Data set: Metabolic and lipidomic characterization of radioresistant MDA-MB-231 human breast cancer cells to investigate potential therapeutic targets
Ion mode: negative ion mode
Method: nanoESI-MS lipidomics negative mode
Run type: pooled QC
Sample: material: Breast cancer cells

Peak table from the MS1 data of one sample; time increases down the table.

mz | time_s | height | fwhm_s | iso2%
612.9 | 72 | 5.6e3 | 6 | -
591.3 | 72 | 4.2e3 | 9 | -
556.6 | 72 | 3.7e3 | 2 | -
750.5 | 72 | 3.6e3 | 5 | -
1087.5 | 72 | 2.8e3 | 4 | -
861.6 | 72 | 5.3e3 | 5 | -
560.6 | 72 | 5.0e3 | 2 | -
836.5 | 72 | 3.8e3 | 3 | -
1069.4 | 72 | 3.2e3 | 19 | -
718.2 | 72 | 3.2e3 | 1 | -
820.4 | 72 | 3.2e3 | 3 | -
551.3 | 72 | 3.2e3 | 2 | -
593.3 | 72 | 4.4e3 | 11 | -
581.1 | 72 | 4.3e3 | 10 | -
757.9 | 72 | 4.2e3 | 3 | -
805.8 | 72 | 4.1e3 | 12 | -
533.9 | 72 | 3.9e3 | 3 | -
1014.4 | 72 | 3.6e3 | 5 | -
1065.1 | 72 | 3.5e3 | 12 | -
1065.0 | 72 | 3.1e3 | 5 | -
816.4 | 72 | 3.0e3 | 4 | -
538.0 | 72 | 6.2e3 | 7 | -
550.3 | 72 | 4.4e3 | 4 | -
554.2 | 72 | 3.4e3 | 4 | -
596.2 | 72 | 6.6e3 | 4 | -
748.6 | 72 | 6.4e3 | 4 | -
592.2 | 72 | 6.2e3 | 1 | -
558.6 | 72 | 5.9e3 | 4 | -
810.5 | 72 | 3.5e3 | 7 | -
744.6 | 72 | 2.9e3 | 3 | -
605.0 | 72 | 2.8e3 | 7 | -
582.1 | 72 | 5.4e3 | 9 | -
600.1 | 72 | 3.7e3 | 6 | -
579.0 | 72 | 3.6e3 | 10 | -
1036.1 | 72 | 2.9e3 | 2 | -
746.5 | 72 | 2.9e3 | 2 | -
1071.4 | 72 | 2.9e3 | 2 | -
864.3 | 72 | 2.8e3 | 3 | -
550.1 | 73 | 5.0e3 | 8 | -
534.2 | 73 | 5.1e3 | 4 | -
1067.3 | 73 | 3.6e3 | 5 | -
581.1 | 73 | 3.5e3 | 10 | -
639.9 | 73 | 3.1e3 | 4 | -
569.4 | 73 | 2.9e3 | 5 | -
1026.8 | 73 | 2.8e3 | 2 | -
612.2 | 73 | 6.6e3 | 6 | -
580.3 | 73 | 4.7e3 | 5 | -
632.4 | 73 | 4.4e3 | 3 | -
597.1 | 73 | 4.2e3 | 8 | -
615.2 | 73 | 3.8e3 | 4 | -
1060.5 | 73 | 2.8e3 | 2 | -
560.6 | 73 | 6.8e3 | 2 | -
761.6 | 73 | 6.3e3 | 7 | -
863.7 | 73 | 5.8e3 | 5 | -
558.1 | 73 | 4.8e3 | 9 | -
775.6 | 73 | 3.7e3 | 3 | -
578.1 | 73 | 7.1e3 | 6 | -
835.5 | 73 | 5.6e3 | 6 | -
630.1 | 73 | 3.4e3 | 7 | -
600.5 | 73 | 3.3e3 | 4 | -
793.5 | 73 | 2.9e3 | 7 | -
612.1 | 73 | 6.7e3 | 12 | -
578.4 | 73 | 6.3e3 | 1 | -
616.2 | 73 | 6.2e3 | 5 | -
718.6 | 73 | 5.8e3 | 3 | -
886.6 | 73 | 6.5e3 | 9 | -
552.1 | 73 | 4.7e3 | 9 | -
889.6 | 73 | 3.2e3 | 5 | -
818.4 | 73 | 6.6e3 | 6 | -
511.2 | 73 | 6.1e3 | 8 | -
791.4 | 73 | 3.6e3 | 9 | -
744.6 | 73 | 3.6e3 | 2 | -
610.3 | 74 | 7.3e3 | 8 | -
614.6 | 74 | 3.5e3 | 3 | -
511.4 | 74 | 3.4e3 | 2 | -
835.1 | 74 | 3.3e3 | 4 | -
642.0 | 74 | 3.2e3 | 7 | -
640.4 | 74 | 3.0e3 | 5 | -
838.4 | 74 | 2.9e3 | 5 | -
549.7 | 74 | 3.9e3 | 3 | -
639.8 | 74 | 3.6e3 | 10 | -
844.5 | 74 | 3.5e3 | 8 | -
1066.3 | 74 | 3.5e3 | 1 | -
774.4 | 74 | 3.5e3 | 8 | -
579.5 | 74 | 3.1e3 | 6 | -
637.2 | 74 | 2.9e3 | 7 | -
722.5 | 74 | 2.9e3 | 3 | -
590.2 | 74 | 5.5e3 | 6 | -
775.5 | 74 | 3.8e3 | 4 | -
833.6 | 74 | 3.6e3 | 6 | -
816.5 | 74 | 3.1e3 | 2 | -
911.6 | 74 | 2.9e3 | 7 | -
617.3 | 74 | 2.9e3 | 2 | -
1043.7 | 74 | 2.8e3 | 7 | -
593.5 | 74 | 7.0e3 | 5 | -
606.9 | 74 | 5.5e3 | 7 | -
595.7 | 74 | 4.7e3 | 2 | -
817.8 | 74 | 3.6e3 | 1 | -
553.0 | 74 | 3.0e3 | 10 | -
819.5 | 74 | 6.7e3 | 1 | -
613.1 | 74 | 5.7e3 | 14 | -
614.0 | 74 | 5.2e3 | 8 | -
581.8 | 74 | 4.4e3 | 5 | -
1040.2 | 74 | 3.4e3 | 10 | -
883.7 | 74 | 3.3e3 | 5 | -
1039.7 | 74 | 3.1e3 | 1 | -
560.1 | 74 | 5.5e3 | 12 | -
588.4 | 74 | 4.4e3 | 4 | -
762.5 | 74 | 3.8e3 | 5 | -
608.0 | 74 | 7.2e3 | 11 | -
595.2 | 74 | 6.7e3 | 6 | -
613.2 | 74 | 4.8e3 | 2 | -
1067.4 | 74 | 4.6e3 | 2 | -
750.6 | 74 | 3.4e3 | 4 | -
639.1 | 74 | 3.1e3 | 4 | -
811.4 | 74 | 2.9e3 | 10 | -
556.5 | 75 | 4.0e3 | 2 | -
831.4 | 75 | 3.8e3 | 5 | -
836.8 | 75 | 3.1e3 | 2 | -
693.5 | 75 | 2.8e3 | 5 | -
719.6 | 75 | 5.1e3 | 3 | -
1040.6 | 75 | 4.6e3 | 4 | -
590.9 | 75 | 4.6e3 | 9 | -
589.8 | 75 | 4.5e3 | 4 | -
560.2 | 75 | 4.4e3 | 2 | -
773.6 | 75 | 3.6e3 | 5 | -
634.9 | 75 | 3.6e3 | 4 | -
834.7 | 75 | 3.5e3 | 3 | -
749.6 | 75 | 3.1e3 | 4 | -
810.7 | 75 | 2.9e3 | 1 | -
783.3 | 75 | 2.8e3 | 2 | -
509.0 | 75 | 7.3e3 | 6 | -
761.1 | 75 | 7.1e3 | 8 | -
592.1 | 75 | 5.8e3 | 5 | -
722.5 | 75 | 3.8e3 | 3 | -
569.4 | 75 | 2.9e3 | 2 | -
764.5 | 75 | 2.8e3 | 3 | -
565.7 | 75 | 7.3e3 | 1 | -
539.0 | 75 | 6.8e3 | 7 | -
607.0 | 75 | 6.3e3 | 7 | -
818.5 | 75 | 4.8e3 | 2 | -
616.5 | 75 | 4.5e3 | 3 | -
776.6 | 75 | 4.1e3 | 4 | -
648.3 | 75 | 2.8e3 | 11 | -
583.3 | 75 | 6.4e3 | 2 | -
567.4 | 75 | 4.1e3 | 1 | -
567.7 | 75 | 3.7e3 | 1 | -
598.0 | 75 | 3.4e3 | 10 | -
758.2 | 75 | 5.7e3 | 8 | -
618.1 | 75 | 3.5e3 | 10 | -
766.6 | 75 | 3.2e3 | 11 | -
634.0 | 75 | 2.9e3 | 1 | -
610.5 | 75 | 6.5e3 | 5 | -
863.6 | 75 | 5.5e3 | 2 | -
719.6 | 75 | 4.4e3 | 3 | -
1068.4 | 75 | 3.3e3 | 10 | -
716.6 | 75 | 3.0e3 | 10 | -
538.1 | 75 | 5.6e3 | 5 | -
722.5 | 75 | 4.4e3 | 5 | -
833.5 | 75 | 4.2e3 | 8 | -
632.1 | 75 | 4.0e3 | 10 | -
591.1 | 75 | 3.8e3 | 4 | -
549.1 | 75 | 3.3e3 | 4 | -
1041.1 | 75 | 2.8e3 | 3 | -
835.2 | 76 | 4.9e3 | 2 | -
599.8 | 76 | 4.5e3 | 5 | -
580.5 | 76 | 4.5e3 | 5 | -
861.6 | 76 | 4.4e3 | 5 | -
558.1 | 76 | 4.4e3 | 3 | -
774.5 | 76 | 3.7e3 | 2 | -
1086.3 | 76 | 3.1e3 | 4 | -
821.6 | 76 | 2.9e3 | 4 | -
552.5 | 76 | 2.9e3 | 2 | -
596.7 | 76 | 4.1e3 | 1 | -
775.5 | 76 | 3.9e3 | 9 | -
1066.1 | 76 | 3.4e3 | 5 | -
633.4 | 76 | 3.2e3 | 4 | -
1061.7 | 76 | 3.1e3 | 11 | -
808.0 | 76 | 6.9e3 | 4 | -
617.1 | 76 | 4.0e3 | 7 | -
745.6 | 76 | 3.1e3 | 4 | -
757.4 | 76 | 2.8e3 | 6 | -
886.6 | 76 | 7.1e3 | 7 | -
578.1 | 76 | 6.5e3 | 9 | -
718.6 | 76 | 5.4e3 | 3 | -
534.1 | 76 | 4.6e3 | 8 | -
889.5 | 76 | 4.2e3 | 5 | -
883.4 | 76 | 3.4e3 | 8 | -
792.5 | 76 | 3.4e3 | 3 | -
744.6 | 76 | 3.1e3 | 4 | -
618.8 | 76 | 2.9e3 | 1 | -
820.4 | 76 | 2.8e3 | 7 | -
609.6 | 76 | 5.0e3 | 3 | -
580.1 | 76 | 4.7e3 | 5 | -
1040.6 | 76 | 4.4e3 | 2 | -
748.4 | 76 | 4.1e3 | 1 | -
838.8 | 76 | 3.4e3 | 1 | -
834.4 | 76 | 4.3e3 | 11 | -
576.3 | 76 | 4.0e3 | 3 | -
631.0 | 76 | 3.7e3 | 6 | -
1068.8 | 76 | 3.5e3 | 1 | -
861.8 | 76 | 3.4e3 | 2 | -
618.4 | 76 | 2.9e3 | 3 | -
748.6 | 76 | 5.7e3 | 6 | -
805.5 | 76 | 3.9e3 | 4 | -
833.7 | 76 | 3.8e3 | 3 | -
626.1 | 76 | 3.4e3 | 9 | -
883.7 | 76 | 3.3e3 | 3 | -
862.6 | 76 | 3.2e3 | 4 | -
1060.3 | 76 | 2.8e3 | 15 | -
1014.5 | 76 | 2.8e3 | 7 | -
835.6 | 76 | 6.9e3 | 8 | -
887.6 | 76 | 6.6e3 | 2 | -
1066.4 | 76 | 5.0e3 | 9 | -
558.4 | 76 | 4.9e3 | 1 | -
567.8 | 76 | 4.3e3 | 1 | -
831.6 | 76 | 3.9e3 | 8 | -
746.5 | 76 | 3.3e3 | 7 | -
640.4 | 76 | 3.1e3 | 4 | -
507.0 | 76 | 2.8e3 | 5 | -
559.9 | 77 | 5.1e3 | 5 | -
600.0 | 77 | 3.7e3 | 7 | -
599.1 | 77 | 3.0e3 | 13 | -
610.8 | 77 | 5.8e3 | 2 | -
606.5 | 77 | 4.6e3 | 2 | -
861.5 | 77 | 4.1e3 | 4 | -
581.7 | 77 | 3.5e3 | 11 | -
591.1 | 77 | 3.3e3 | 2 | -
846.4 | 77 | 3.2e3 | 3 | -
1030.7 | 77 | 2.9e3 | 9 | -
560.6 | 77 | 6.5e3 | 1 | -
1066.7 | 77 | 4.2e3 | 9 | -
758.7 | 77 | 3.9e3 | 7 | -
635.0 | 77 | 2.8e3 | 7 | -
595.2 | 77 | 7.0e3 | 4 | -
718.6 | 77 | 6.4e3 | 4 | -
580.1 | 77 | 4.7e3 | 4 | -
551.0 | 77 | 4.4e3 | 8 | -
750.6 | 77 | 4.0e3 | 6 | -
1012.4 | 77 | 3.2e3 | 4 | -
1065.3 | 77 | 3.1e3 | 2 | -
619.0 | 77 | 2.9e3 | 14 | -
775.9 | 77 | 2.8e3 | 2 | -
576.0 | 77 | 4.6e3 | 8 | -
551.9 | 77 | 4.5e3 | 3 | -
612.7 | 77 | 4.4e3 | 2 | -
774.5 | 77 | 3.8e3 | 5 | -
551.3 | 77 | 3.4e3 | 3 | -
623.2 | 77 | 3.0e3 | 6 | -
636.2 | 77 | 2.8e3 | 2 | -
539.1 | 77 | 6.4e3 | 4 | -
557.1 | 77 | 6.0e3 | 13 | -
807.2 | 77 | 5.8e3 | 7 | -
578.8 | 77 | 3.5e3 | 3 | -
721.6 | 77 | 3.8e3 | 9 | -
588.1 | 77 | 4.8e3 | 7 | -
1041.3 | 77 | 4.2e3 | 4 | -
722.7 | 77 | 3.6e3 | 2 | -
791.5 | 77 | 3.1e3 | 8 | -
804.5 | 77 | 3.0e3 | 12 | -
1086.5 | 77 | 2.8e3 | 7 | -
596.2 | 78 | 6.4e3 | 4 | -
836.5 | 78 | 4.3e3 | 4 | -
577.1 | 78 | 3.2e3 | 6 | -
1087.3 | 78 | 3.2e3 | 3 | -
550.0 | 78 | 4.6e3 | 2 | -
1039.2 | 78 | 4.4e3 | 1 | -
556.7 | 78 | 4.3e3 | 1 | -
592.2 | 78 | 6.2e3 | 7 | -
560.1 | 78 | 5.5e3 | 5 | -
1063.7 | 78 | 4.7e3 | 7 | -
600.1 | 78 | 3.9e3 | 6 | -
540.1 | 78 | 3.5e3 | 12 | -
1014.5 | 78 | 3.5e3 | 5 | -
617.5 | 78 | 3.0e3 | 3 | -
818.4 | 78 | 6.3e3 | 4 | -
615.1 | 78 | 4.7e3 | 8 | -
551.1 | 78 | 4.3e3 | 4 | -
558.0 | 78 | 4.2e3 | 3 | -
569.1 | 78 | 3.7e3 | 4 | -
630.1 | 78 | 3.2e3 | 3 | -
548.9 | 78 | 3.2e3 | 10 | -
624.0 | 78 | 3.2e3 | 11 | -
509.8 | 78 | 2.8e3 | 2 | -
539.0 | 78 | 5.9e3 | 1 | -
611.7 | 78 | 5.3e3 | 4 | -
784.0 | 78 | 5.1e3 | 6 | -
886.4 | 78 | 4.7e3 | 1 | -
632.1 | 78 | 3.9e3 | 8 | -
630.6 | 78 | 3.8e3 | 6 | -
832.0 | 78 | 3.6e3 | 5 | -
633.0 | 78 | 3.2e3 | 1 | -
509.0 | 78 | 6.7e3 | 6 | -
863.6 | 78 | 5.8e3 | 6 | -
835.1 | 78 | 2.9e3 | 1 | -
540.1 | 78 | 5.4e3 | 5 | -
889.7 | 78 | 4.5e3 | 4 | -
591.1 | 78 | 3.6e3 | 4 | -
634.0 | 78 | 3.5e3 | 6 | -
1064.3 | 78 | 3.3e3 | 10 | -
508.2 | 78 | 3.1e3 | 5 | -
722.6 | 78 | 3.1e3 | 2 | -
792.5 | 78 | 2.9e3 | 2 | -
534.5 | 78 | 6.6e3 | 4 | -
748.6 | 78 | 6.2e3 | 7 | -
511.0 | 78 | 6.0e3 | 9 | -
812.4 | 78 | 3.4e3 | 9 | -
637.1 | 78 | 2.8e3 | 6 | -
612.4 | 79 | 6.5e3 | 5 | -
595.2 | 79 | 6.1e3 | 3 | -
758.0 | 79 | 6.0e3 | 6 | -
535.6 | 79 | 5.5e3 | 1 | -
809.1 | 79 | 5.1e3 | 4 | -
598.3 | 79 | 3.8e3 | 2 | -
764.4 | 79 | 3.6e3 | 5 | -
805.6 | 79 | 3.5e3 | 12 | -
614.7 | 79 | 3.5e3 | 10 | -
614.0 | 79 | 4.9e3 | 8 | -
776.8 | 79 | 3.2e3 | 1 | -
790.4 | 79 | 6.3e3 | 7 | -
718.6 | 79 | 5.6e3 | 2 | -
595.7 | 79 | 4.8e3 | 3 | -
552.1 | 79 | 4.4e3 | 9 | -
812.8 | 79 | 3.6e3 | 1 | -
749.6 | 79 | 3.4e3 | 5 | -
831.8 | 79 | 3.1e3 | 3 | -
838.5 | 79 | 3.1e3 | 6 | -
732.2 | 79 | 2.9e3 | 6 | -
578.0 | 79 | 6.4e3 | 3 | -
615.6 | 79 | 5.1e3 | 7 | -
762.6 | 79 | 3.8e3 | 2 | -
844.4 | 79 | 3.4e3 | 8 | -
577.0 | 79 | 3.3e3 | 3 | -
1086.6 | 79 | 3.0e3 | 3 | -
548.1 | 79 | 2.9e3 | 8 | -
1069.3 | 79 | 2.9e3 | 9 | -
569.2 | 79 | 2.8e3 | 4 | -
789.4 | 79 | 6.8e3 | 6 | -
606.3 | 79 | 5.3e3 | 4 | -
589.0 | 79 | 4.3e3 | 12 | -
633.0 | 79 | 4.0e3 | 9 | -
837.5 | 79 | 3.4e3 | 6 | -
622.2 | 79 | 2.9e3 | 8 | -
751.5 | 79 | 2.9e3 | 4 | -
556.5 | 79 | 2.9e3 | 2 | -
862.5 | 79 | 2.8e3 | 5 | -
762.3 | 79 | 3.5e3 | 7 | -
865.5 | 79 | 3.0e3 | 6 | -
560.7 | 79 | 6.9e3 | 3 | -
784.0 | 79 | 5.6e3 | 2 | -
593.5 | 79 | 3.6e3 | 1 | -
1070.0 | 79 | 3.2e3 | 3 | -
642.1 | 79 | 3.0e3 | 1 | -
624.1 | 79 | 2.9e3 | 4 | -
590.3 | 80 | 4.5e3 | 3 | -
1062.6 | 80 | 3.9e3 | 10 | -
1067.9 | 80 | 3.6e3 | 8 | -
637.2 | 80 | 2.9e3 | 2 | -
592.1 | 80 | 6.4e3 | 6 | -
761.5 | 80 | 6.2e3 | 1 | -
835.6 | 80 | 5.8e3 | 11 | -
790.4 | 80 | 5.8e3 | 3 | -
819.4 | 80 | 5.0e3 | 8 | -
640.0 | 80 | 4.3e3 | 10 | -
1038.7 | 80 | 3.5e3 | 8 | -
579.2 | 80 | 3.3e3 | 2 | -
1014.5 | 80 | 3.3e3 | 4 | -
578.6 | 80 | 3.2e3 | 2 | -
846.4 | 80 | 3.2e3 | 2 | -
507.1 | 80 | 3.1e3 | 5 | -
575.5 | 80 | 2.9e3 | 4 | -
807.6 | 80 | 7.2e3 | 11 | -
593.7 | 80 | 7.0e3 | 1 | -
818.4 | 80 | 6.0e3 | 3 | -
606.7 | 80 | 5.2e3 | 1 | -
590.1 | 80 | 4.7e3 | 12 | -
613.7 | 80 | 3.5e3 | 2 | -
766.7 | 80 | 3.0e3 | 4 | -
595.2 | 80 | 6.5e3 | 7 | -
612.4 | 80 | 5.6e3 | 4 | -
864.6 | 80 | 3.9e3 | 8 | -
569.2 | 80 | 3.8e3 | 5 | -
591.6 | 80 | 2.9e3 | 3 | -
509.0 | 80 | 6.3e3 | 6 | -
618.1 | 80 | 3.8e3 | 10 | -
510.1 | 80 | 3.7e3 | 11 | -
1037.5 | 80 | 3.2e3 | 13 | -
792.4 | 80 | 3.1e3 | 8 | -
1060.6 | 80 | 3.1e3 | 9 | -
862.5 | 80 | 3.1e3 | 13 | -
832.8 | 80 | 3.0e3 | 10 | -
1077.9 | 80 | 2.8e3 | 2 | -
567.2 | 80 | 6.6e3 | 14 | -
550.4 | 80 | 4.4e3 | 4 | -
510.7 | 80 | 3.8e3 | 1 | -
614.4 | 80 | 3.7e3 | 4 | -
1038.4 | 80 | 3.7e3 | 5 | -
641.9 | 80 | 3.3e3 | 2 | -
833.1 | 80 | 3.0e3 | 7 | -
1042.5 | 80 | 3.0e3 | 8 | -
